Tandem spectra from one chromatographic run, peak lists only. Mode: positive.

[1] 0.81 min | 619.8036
Ion m/z: 540.006 477.988 155.082 558.018 127.087 475.993 455.985 393.971 413.978 244.128 415.972 235.108 541.010 331.955 205.098 289.945 351.960 470.229 252.134 593.287 287.948 577.782 253.120 592.787 291.938 578.287 353.954 233.094 290.929 263.105 515.752 245.135 500.747 269.935 283.141 501.247
RelativeIntensity: 100 38 36 33 26 22 21 20 16 15 12 11 11 10 9 8 8 8 8 7 7 7 6 6 6 5 5 5 5 4 4 4 4 4 4 4

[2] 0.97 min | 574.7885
Ion m/z: 155.082 127.086 244.130 226.119 497.751 498.251 147.077 70.064 129.102 252.134 283.141 449.226 128.091 323.173 574.788 355.161 156.084 372.225 258.110 543.285 546.781 452.213 126.055 130.050 412.182 245.136 241.087 526.228 195.113 240.100 257.124 498.753 198.127 227.106 481.201 571.755
RelativeIntensity: 100 95 41 37 26 22 20 18 17 16 12 12 11 11 11 10 10 9 9 9 8 8 8 8 8 8 8 7 7 7 7 6 6 6 5 5

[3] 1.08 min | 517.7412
Ion m/z: 517.742 509.227 372.162 514.733 515.234 127.087 509.728 266.111 372.664 506.216 155.082 506.726 367.196 315.130 393.176 373.161 496.731 453.715 393.667 244.129 396.181 515.732 472.221 471.233 510.221 370.662 138.053 500.711 445.199 389.178 404.166 497.707 254.159 442.689 363.661 244.105
RelativeIntensity: 100 34 31 30 25 17 17 12 11 11 10 8 8 8 7 6 6 6 6 6 6 6 6 6 5 5 5 5 5 5 5 5 5 5 4 4

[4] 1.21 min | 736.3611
Ion m/z: 736.360 110.071 727.849 663.327 197.104 257.125 585.300 214.131 663.829 258.111 728.352 599.297 496.264 585.801 607.810 599.799 412.196 275.135 664.327 526.236 241.084 728.852 608.309 266.124 727.352 439.243 167.093 380.167 593.315 608.811 649.328 226.119 155.091 649.831 586.300 469.214
RelativeIntensity: 100 16 14 14 14 12 11 11 10 10 10 9 8 7 7 6 6 6 6 6 6 5 5 5 4 4 4 3 3 3 3 3 3 2 2 2

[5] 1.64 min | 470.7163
Ion m/z: 470.715 467.706 129.101 416.184 468.207 127.086 195.114 244.131 288.090 410.176 376.208 110.074 328.169 417.198 155.082 344.181 177.064 343.166 468.704 449.723 244.095 147.077
RelativeIntensity: 100 17 13 12 8 7 6 5 4 4 4 4 4 4 3 3 3 3 3 3 3 3

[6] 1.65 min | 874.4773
Ion m/z: 874.478 477.283 631.356 720.406 380.231 155.081 252.135 623.353 349.189 721.407 478.284 632.363 283.177 127.087 624.353 381.235 503.262 526.298 372.225 244.130 253.138 574.330 722.414 234.121 817.449 224.141 633.361 126.055 350.190 321.193 129.102 856.467 446.242 70.066 857.466 195.112
RelativeIntensity: 100 17 14 13 11 10 9 8 7 7 4 3 3 3 3 3 2 2 2 2 1 1 1 1 1 1 1 1 1 1 1 1 1 1 1 1

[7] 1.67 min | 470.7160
Ion m/z: 470.716 416.188 468.211 127.087 288.094 467.708 343.181 70.065 337.102 155.081 129.101 449.719 185.071 244.129 398.173 468.711 289.098 335.155 369.665 448.206 440.220
RelativeIntensity: 100 11 9 8 7 6 5 5 4 4 4 4 4 4 4 4 4 3 3 3 3

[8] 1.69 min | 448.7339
Ion m/z: 127.086 155.081 70.065 388.197 420.223 389.181 128.089 244.132 402.213 323.169 156.084 252.135 225.036 147.075 371.701 291.146 343.177 292.130 305.159 195.113 286.151 126.054 169.060 323.672 138.055 394.205 372.195
RelativeIntensity: 100 64 24 20 18 13 12 10 9 8 7 6 6 6 6 5 5 5 5 4 4 4 4 3 3 3 3

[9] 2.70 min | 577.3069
Ion m/z: 155.081 127.086 500.271 252.134 403.219 500.772 70.065 126.055 403.719 195.112 451.744 213.123 354.693 349.186 452.245 156.084 167.118 551.292 98.060 226.119 483.267 577.304 454.241 128.089 479.235 355.192 501.273 244.129 496.262 224.140 203.103 323.170 404.220 283.140 452.745 253.136
RelativeIntensity: 100 71 26 26 23 18 14 14 13 13 12 11 11 10 9 9 7 7 7 6 6 5 5 5 5 4 4 4 4 4 3 3 3 3 3 3

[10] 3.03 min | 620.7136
Ion m/z: 540.005 558.013 477.988 475.993 393.971 226.119 455.987 331.954 413.974 415.971 86.095 541.005 341.181 289.942 245.077 395.967 227.064 351.957 360.103 353.952 244.128 457.983 84.045 311.944 323.173 349.965 290.926 201.123 287.948 198.123 329.962 70.064 198.088 455.179 280.119 340.150
RelativeIntensity: 100 32 32 21 18 16 16 14 14 13 12 11 10 8 7 6 6 6 5 5 5 5 5 5 5 5 4 4 4 4 4 4 4 4 4 4

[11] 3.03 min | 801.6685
Ion m/z: 391.196 278.113 250.118 155.081 656.349 226.119 656.014 411.151 392.197 451.265 127.086 248.087 136.075 656.683 514.247 183.149 252.134 279.099 354.178 674.323 548.316 249.158 70.065 514.749 349.186 126.055 524.233 195.112 554.259 277.154 133.060 363.202 657.018 354.208 623.999 520.258
RelativeIntensity: 100 79 71 38 34 30 30 29 25 25 23 22 21 20 20 20 18 18 17 16 15 14 14 14 14 14 14 14 13 12 11 11 11 10 9 9

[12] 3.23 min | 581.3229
Ion m/z: 279.133 327.214 261.163 309.689 214.129 310.191 280.137 70.065 358.215 197.103 247.166 213.138 195.113 424.266 544.275 358.714 529.311 295.691 266.151 299.218 199.141 335.206 126.055 328.215 363.201 521.320 407.243 167.117 530.314 406.743 344.217 238.155 503.297 301.671 309.194 182.080
RelativeIntensity: 100 40 38 31 18 17 17 16 13 12 12 12 10 9 8 7 7 7 6 6 5 5 5 5 5 5 5 5 4 4 4 4 3 3 3 3

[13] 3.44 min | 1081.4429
Ion m/z: 755.320 853.292 756.322 656.254 754.227 541.227 854.294 1079.497 755.229 639.215 757.322 855.297 229.156 412.186 1078.505 1081.441 727.321 442.159 740.381 657.256 540.135 738.298 737.298 640.211 933.490 638.241 984.481 825.299 366.144 1034.500 244.131 582.246 425.107 542.227 226.116 983.459
RelativeIntensity: 100 54 41 29 29 24 24 13 12 12 11 11 10 9 9 9 9 8 8 8 8 7 7 6 6 6 6 6 5 5 5 5 5 4 4 4

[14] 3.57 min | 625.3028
Ion m/z: 622.027 279.134 623.030 540.006 136.075 155.081 310.211 127.086 336.154 477.988 280.138 558.017 211.144 197.128 70.065 409.279 327.214 475.992 183.149 393.971 381.287 455.986 86.096 541.008 169.134 337.159 413.978 233.127 182.083 522.362 351.958 331.954 415.970 120.082 289.942 616.295
RelativeIntensity: 100 33 28 14 13 11 10 10 9 6 5 5 5 4 4 4 4 3 3 3 3 3 3 3 2 2 2 2 2 2 2 2 2 1 1 1

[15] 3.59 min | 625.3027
Ion m/z: 622.028 623.030 540.005 136.076 477.988 279.134 558.015 393.970 455.986 475.992 155.080 541.006 413.978 310.212 331.954 415.971 336.156 127.086 289.942 197.128 70.065 211.144 351.960 409.281 125.991 280.138 311.949 329.953 457.985
RelativeIntensity: 100 26 14 6 6 6 5 5 4 3 3 3 3 2 2 2 2 2 2 2 1 1 1 1 1 1 1 1 1

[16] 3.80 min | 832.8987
Ion m/z: 229.155 355.161 583.306 227.102 230.158 136.076 244.128 389.183 356.164 339.203 70.065 584.309 199.107 278.116 233.128 779.429 193.097 446.204 566.280 357.214 327.167 155.081 335.169 340.187 318.145 209.092 261.124 169.133 551.281 221.092 278.151 470.206 101.071 132.103 181.096 642.324
RelativeIntensity: 100 31 20 14 12 10 7 7 7 7 6 6 6 6 5 5 5 5 5 4 4 4 3 3 3 3 3 3 3 3 3 3 3 3 3 3

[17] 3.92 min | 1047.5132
Ion m/z: 244.129 389.182 245.132 147.076 226.119 355.162 614.293 632.300 227.104 857.416 233.128 261.124 778.386 728.360 278.150 615.291 390.186 486.235 680.325 372.188 354.178 279.135 211.145 778.887 680.826 565.296 70.065 729.366 504.246 503.262 101.070 599.318 136.075 374.207 130.049 198.124
RelativeIntensity: 100 20 14 13 11 11 10 7 6 6 5 5 5 4 4 4 4 4 4 4 4 4 3 3 3 3 3 3 3 2 2 2 2 2 2 2

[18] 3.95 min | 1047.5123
Ion m/z: 244.129 643.363 389.180 211.143 310.212 147.075 334.162 221.077 245.128 665.349 355.163 226.120 201.122 455.176 699.243 227.104 614.295 615.297 632.300 680.324 798.313 729.373 644.367 261.123 423.294 245.078 213.160 278.156 407.191 565.304 777.361 503.264 438.236 728.367 138.055 233.129
RelativeIntensity: 100 24 23 21 18 17 16 14 13 12 12 11 11 9 9 8 8 8 8 7 7 7 6 6 6 6 6 5 5 5 5 5 5 5 5 5

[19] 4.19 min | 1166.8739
Ion m/z: 389.181 267.135 136.075 1082.491 226.120 355.161 614.290 728.360 1083.498 1074.485 1075.501 886.368 517.239 374.207 265.118 645.301 211.145 237.124 565.292 390.186 615.294 808.358 166.085 430.195 420.192 887.375 183.149 292.130 486.235 558.254 758.315 953.472 441.175 278.150 777.351 233.130
RelativeIntensity: 100 99 82 81 79 78 74 55 48 48 35 35 34 33 33 32 31 28 28 28 27 26 26 24 24 23 23 22 20 20 19 19 18 18 17 17

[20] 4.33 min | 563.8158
Ion m/z: 254.163 86.095 237.133 197.128 173.129 225.124 302.170 259.155 217.131 110.069 185.100 294.140 384.205 136.077 449.237 373.233 312.157 157.098 195.114 70.064 379.234 303.170 205.117 454.287 72.080 293.159 129.103 147.043 115.086 557.311 212.142 235.118 118.085 87.099 401.238
RelativeIntensity: 100 84 74 72 62 62 59 50 48 47 46 40 39 36 36 35 33 30 30 30 29 28 27 22 22 22 21 21 20 19 19 18 18 18 18

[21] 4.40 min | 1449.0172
Ion m/z: 729.391 535.287 730.394 632.339 438.234 614.328 536.289 876.459 731.397 633.342 1258.998 1259.335 1259.667 341.182 615.331 877.464 420.224 439.237 1444.767 226.119 517.277 264.171 1258.664 1444.430 1445.106 1260.002 195.113 1449.014 732.386 167.118 634.347 557.307 472.221 323.171 537.291 1445.436
RelativeIntensity: 100 42 41 29 25 15 12 11 11 10 7 7 6 6 6 6 5 5 4 4 4 3 3 3 3 3 3 3 3 3 2 2 2 2 2 2

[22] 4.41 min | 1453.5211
Ion m/z: 729.391 730.395 535.287 632.340 438.234 614.329 536.291 731.397 876.459 633.343 1259.335 439.237 615.331 877.463 420.224 1259.669 1259.000 341.183 1260.003 226.119 1444.764 264.172 517.277 1449.015 1445.102 195.112 537.293 167.118 732.389 634.343 323.172 1445.432 1258.668 1448.763 1449.266 1444.441
RelativeIntensity: 100 47 39 29 25 15 14 14 10 9 7 7 7 7 6 6 6 6 5 4 4 4 4 4 3 3 3 3 3 3 3 3 3 3 3 3

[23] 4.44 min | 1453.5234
Ion m/z: 729.392 730.396 535.287 632.339 438.235 614.329 536.290 731.398 633.341 876.461 439.238 1259.669 1259.338 615.332 341.183 420.224 1259.000 226.118 877.465 195.113 732.393 517.277 1444.766 1259.996 264.172 1449.266 537.295 1445.103 1449.026 1226.637 1260.341 472.221 1449.768 1444.438 1445.439 1227.151
RelativeIntensity: 100 47 44 26 24 16 15 13 11 10 8 7 7 6 6 6 5 5 5 4 4 4 4 4 4 3 3 3 3 3 3 3 3 3 3 3

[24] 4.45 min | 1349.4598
Ion m/z: 729.391 535.287 730.395 1016.034 438.234 1015.535 632.341 614.331 1016.542 1121.920 1306.698 1121.593 1122.258 195.113 1307.199 731.395 536.290 1006.546 1121.253 966.503 876.458 1306.191 633.343 323.171 439.237 226.119 1017.044 1024.539 1307.700 420.226 302.150 1056.888 474.246 1007.547 615.331 1210.152
RelativeIntensity: 100 48 40 33 32 31 23 21 19 17 16 15 15 13 13 13 12 12 12 10 10 10 10 9 9 9 9 9 8 8 8 8 8 7 7 7

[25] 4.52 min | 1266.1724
Ion m/z: 729.392 535.287 438.235 730.396 696.371 632.340 614.328 1024.525 1018.535 536.291 697.374 420.225 876.458 439.237 662.866 195.112 860.445 1209.642 341.183 1121.589 615.332 633.338 323.173 731.399 264.170 810.914 302.150 811.418 1025.524 1019.536 1121.921 517.278 274.155 575.299 662.363 625.332
RelativeIntensity: 100 55 40 39 36 34 21 18 16 16 15 14 13 13 12 11 11 11 11 11 10 10 10 10 10 10 9 9 9 9 9 8 8 7 7 7

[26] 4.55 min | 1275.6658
Ion m/z: 729.391 696.371 1121.922 535.288 1121.588 438.235 632.341 730.396 1122.259 1122.593 1057.221 697.376 1018.533 1121.252 1024.528 126.055 1056.889 195.112 614.332 536.289 1275.655 860.447 860.949 633.341 1057.554 302.150 439.238 233.128 615.334 1019.536 1122.922 811.413 1025.532 323.173 731.399 226.118
RelativeIntensity: 100 63 56 52 51 49 38 38 37 29 25 24 24 22 22 22 21 20 19 18 16 15 15 15 14 14 14 13 13 13 13 13 12 12 12 12

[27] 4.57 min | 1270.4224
Ion m/z: 729.391 535.288 696.370 438.236 730.394 632.338 1121.588 614.327 195.113 1018.534 1121.922 536.292 697.375 1024.523 126.055 633.342 323.172 1122.257 439.237 1025.529 302.151 1121.250 662.360 226.120 341.183 420.225 860.947 860.447 1019.536 264.168 70.064 731.396 702.360 810.911 876.464 331.176
RelativeIntensity: 100 72 57 54 50 32 27 24 24 23 22 22 22 19 18 18 16 15 15 15 14 14 13 13 13 13 13 12 12 12 11 10 10 10 10 10

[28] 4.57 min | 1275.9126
Ion m/z: 729.389 696.371 1121.923 535.287 1121.589 1122.257 438.233 697.373 632.339 730.394 1024.521 1122.595 1121.257 1018.534 1057.221 195.113 1025.529 702.360 614.331 126.055 860.451 536.290 860.948 1056.892 261.123 341.181 233.127 810.910 811.418 167.117 876.457 633.340 1122.925 1057.552 1019.534 420.226
RelativeIntensity: 100 67 65 54 48 44 39 39 37 37 32 27 23 20 20 19 19 19 18 17 17 16 16 16 15 15 14 14 13 13 13 13 12 12 12 12

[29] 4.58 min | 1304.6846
Ion m/z: 729.393 535.287 438.236 730.395 632.339 850.446 851.444 614.330 536.287 302.148 1172.605 702.359 1024.520 420.223 876.461 575.298 937.981 195.112 1209.640 274.155 633.344 662.362 937.483 264.171 1173.610 1114.260 155.081 341.182 615.327 1025.528 226.121 167.119 517.277 439.243 1233.165 1114.595
RelativeIntensity: 100 60 46 41 31 23 20 20 19 17 17 15 15 14 14 11 11 11 11 11 10 10 10 10 9 9 9 9 9 9 8 8 8 8 8 8

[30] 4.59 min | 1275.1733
Ion m/z: 729.393 696.372 1121.589 1121.920 535.286 730.396 438.236 1122.259 1024.525 632.338 697.373 1122.589 195.112 1121.254 1018.536 126.054 614.328 1057.213 1056.884 233.129 323.171 536.291 302.150 810.910 811.414 1025.538 167.117 533.310 575.295 876.455 341.183 702.357 897.459 860.446 860.954 1019.540
RelativeIntensity: 100 84 68 60 58 54 44 43 37 36 34 32 30 28 27 25 24 23 23 20 20 20 19 18 17 16 16 15 15 15 15 15 15 15 15 14

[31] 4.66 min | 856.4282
Ion m/z: 469.331 470.335 509.321 685.354 375.056 136.075 471.335 663.373 129.103 451.324 86.098 487.344 686.354 149.133 187.151 120.085 510.334 664.362 135.001 452.324 261.147 228.135 423.327 415.301 137.077 187.075 227.113 101.069 119.051 433.317 102.054 486.270 488.339
RelativeIntensity: 100 39 11 8 6 6 5 4 3 3 3 2 2 2 2 1 1 1 1 1 1 1 1 1 1 1 1 1 1 1 1 1 1

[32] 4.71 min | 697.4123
Ion m/z: 380.217 267.133 381.223 268.138 479.285 352.227 185.164 353.226 480.291 129.102 239.138 213.159 84.081 70.064 135.002 446.737 84.046 266.165
RelativeIntensity: 100 97 23 21 19 13 11 11 7 7 7 6 5 5 5 5 4 4

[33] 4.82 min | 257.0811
Ion m/z: 137.024 147.043 119.049 257.079 138.026 123.043 211.075 165.067 149.014
RelativeIntensity: 100 46 20 13 9 8 7 6 5

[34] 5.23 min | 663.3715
Ion m/z: 469.331 470.333 451.321 452.323 217.158 471.337 237.149 175.148 433.307 141.020 177.164 233.155 215.145 135.116 231.175 173.133 191.181 261.148 113.024 439.319 488.344 487.340 149.131 133.101 622.029 267.209 399.246 109.104 235.130 453.328 189.162 235.170 187.147 289.183 107.085 119.083
RelativeIntensity: 100 34 13 6 5 5 4 3 3 3 3 3 3 3 3 2 2 2 2 2 2 2 2 2 2 1 1 1 1 1 1 1 1 1 1 1

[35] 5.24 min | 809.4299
Ion m/z: 439.359 440.362 120.081 110.068 129.100 136.075 421.343 633.403 191.181 212.102 155.077 217.089 159.093 229.118 209.089 134.999 762.730 752.924
RelativeIntensity: 100 31 23 7 7 7 6 6 5 5 5 4 4 4 4 4 4 3

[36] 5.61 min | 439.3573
Ion m/z: 437.193 189.165 203.184 303.117 191.181 215.178 133.100
RelativeIntensity: 100 12 3 3 2 2 2

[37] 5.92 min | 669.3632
Ion m/z: 493.330 669.360 494.331 453.336 455.344 199.023 454.340 475.319 495.334 217.032 622.031 437.196 535.337 476.321 435.323 511.349 219.174 135.004
RelativeIntensity: 100 83 26 11 10 9 8 6 6 5 3 3 2 2 2 2 2 1

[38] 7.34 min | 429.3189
Ion m/z: 429.320 311.296 427.212 312.300
RelativeIntensity: 100 11 5 3

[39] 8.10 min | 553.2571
Ion m/z: 553.256 550.633 551.627 419.180 135.005
RelativeIntensity: 100 30 24 6 5

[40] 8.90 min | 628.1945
Ion m/z: 355.071 223.065 356.071 299.062 285.010 225.044 371.101 359.030 357.069 267.001 281.052 300.064 341.019 429.090 73.046 286.010 297.084 224.065 372.102 360.030 282.053 207.033 149.045 361.027 373.099 167.055 287.009 301.061 358.068 268.002 226.044 283.048 268.992 430.086 431.083 343.018
RelativeIntensity: 100 51 37 35 33 23 18 18 18 16 15 11 10 9 8 8 8 8 7 7 7 7 6 6 5 5 5 4 4 4 4 4 4 3 3 3

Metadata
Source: Homo sapiens
Acquired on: maXis
Sample: time: time point 7; extract: methanol; material: saliva
Project: SEED - Saliva Metabolomics
Accession: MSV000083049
